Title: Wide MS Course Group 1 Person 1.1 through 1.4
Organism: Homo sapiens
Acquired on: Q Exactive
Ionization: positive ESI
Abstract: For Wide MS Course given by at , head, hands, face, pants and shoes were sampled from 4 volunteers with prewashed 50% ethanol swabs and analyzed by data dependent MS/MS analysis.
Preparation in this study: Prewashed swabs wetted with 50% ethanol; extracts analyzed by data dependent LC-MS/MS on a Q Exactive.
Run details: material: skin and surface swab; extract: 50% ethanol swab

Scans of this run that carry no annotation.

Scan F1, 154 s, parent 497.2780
95.0163 : 999; 147.0471 : 889; 181.0494 : 293; 77.0059 : 265; 145.0679 : 235
191.0732 : 158; 121.0317 : 129; 165.0576 : 103; 189.0940 : 79; 148.0486 : 74
96.0154 : 49; 119.0161 : 32; 182.0530 : 26; 113.0267 : 25; 89.0601 : 22
146.0704 : 22; 117.0912 : 20

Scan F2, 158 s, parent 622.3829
147.0471 : 999; 95.0163 : 523; 191.0733 : 340; 145.0679 : 248; 77.0059 : 139
165.0577 : 124; 189.0940 : 121; 235.0993 : 119; 121.0317 : 105; 148.0487 : 78
622.3814 : 45; 89.0602 : 44; 541.3030 : 44; 192.0757 : 41; 117.0912 : 32
96.0155 : 26; 133.0861 : 26; 87.0446 : 26

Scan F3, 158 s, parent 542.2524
137.0596 : 999; 163.0752 : 518; 95.0163 : 300; 327.1586 : 278; 147.0471 : 260
133.0648 : 254; 295.1325 : 192; 151.0752 : 97; 138.0629 : 89; 77.0059 : 87
145.0672 : 81; 328.1622 : 78; 203.1064 : 74; 164.0786 : 70; 189.0919 : 60
131.0492 : 57; 296.1358 : 51; 191.0732 : 46

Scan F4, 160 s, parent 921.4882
921.4870 : 999; 181.0512 : 15; 236.1417 : 8; 167.0719 : 5

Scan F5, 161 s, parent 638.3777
147.0471 : 999; 95.0163 : 475; 191.0732 : 282; 77.0059 : 238; 145.0679 : 207
235.0992 : 91; 189.0939 : 84; 148.0484 : 80; 121.0316 : 75; 165.0576 : 60
89.0602 : 56; 192.0753 : 34; 117.0911 : 32; 133.0859 : 24; 96.0154 : 24
279.1254 : 21; 149.0427 : 21; 87.0445 : 21

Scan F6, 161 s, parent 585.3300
95.0163 : 999; 147.0471 : 961; 77.0059 : 240; 145.0679 : 227; 191.0732 : 205
121.0317 : 129; 165.0577 : 115; 189.0940 : 80; 148.0487 : 78; 96.0154 : 46
89.0602 : 41; 119.0161 : 33; 192.0751 : 29; 113.0267 : 28; 117.0912 : 28
585.3367 : 28; 184.0736 : 26; 235.0993 : 25

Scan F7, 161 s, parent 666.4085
147.0471 : 999; 95.0163 : 555; 191.0733 : 330; 145.0679 : 236; 77.0059 : 136
165.0577 : 119; 235.0993 : 109; 189.0940 : 95; 121.0318 : 93; 148.0484 : 68
89.0601 : 57; 666.4103 : 52; 117.0912 : 40; 192.0751 : 34; 133.0859 : 29
87.0445 : 28; 585.3293 : 25; 279.1251 : 25

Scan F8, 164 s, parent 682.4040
147.0470 : 999; 95.0163 : 568; 191.0732 : 286; 77.0059 : 204; 145.0679 : 195
235.0992 : 94; 189.0939 : 91; 121.0316 : 89; 165.0576 : 85; 148.0485 : 77
89.0601 : 69; 117.0911 : 35; 192.0751 : 31; 133.0859 : 29; 87.0445 : 29
119.0160 : 23; 96.0154 : 23; 279.1256 : 21

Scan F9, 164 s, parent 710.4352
147.0471 : 999; 95.0163 : 570; 191.0732 : 332; 145.0678 : 222; 77.0059 : 132
235.0993 : 129; 165.0576 : 118; 189.0941 : 105; 121.0317 : 104; 148.0486 : 75
89.0602 : 60; 710.4354 : 53; 133.0858 : 42; 117.0913 : 36; 87.0446 : 35
192.0753 : 33; 279.1248 : 31; 629.3574 : 27

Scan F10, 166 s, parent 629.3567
147.0471 : 999; 95.0163 : 947; 77.0059 : 245; 191.0731 : 229; 145.0678 : 219
121.0316 : 119; 165.0577 : 105; 137.0596 : 76; 148.0482 : 71; 181.0491 : 70
189.0941 : 64; 89.0600 : 61; 106.0290 : 55; 629.3591 : 53; 271.0964 : 43
96.0154 : 37; 209.0808 : 36; 235.0990 : 35

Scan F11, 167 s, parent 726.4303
147.0471 : 999; 95.0163 : 614; 191.0732 : 299; 145.0679 : 200; 77.0059 : 178
165.0577 : 105; 235.0993 : 103; 121.0317 : 101; 189.0940 : 90; 89.0602 : 87
148.0485 : 77; 117.0912 : 41; 133.0859 : 35; 87.0446 : 32; 192.0751 : 31
96.0155 : 30; 119.0161 : 26

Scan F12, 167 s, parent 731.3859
731.3851 : 999; 713.3739 : 46; 714.3774 : 22; 715.3754 : 6; 181.0494 : 6
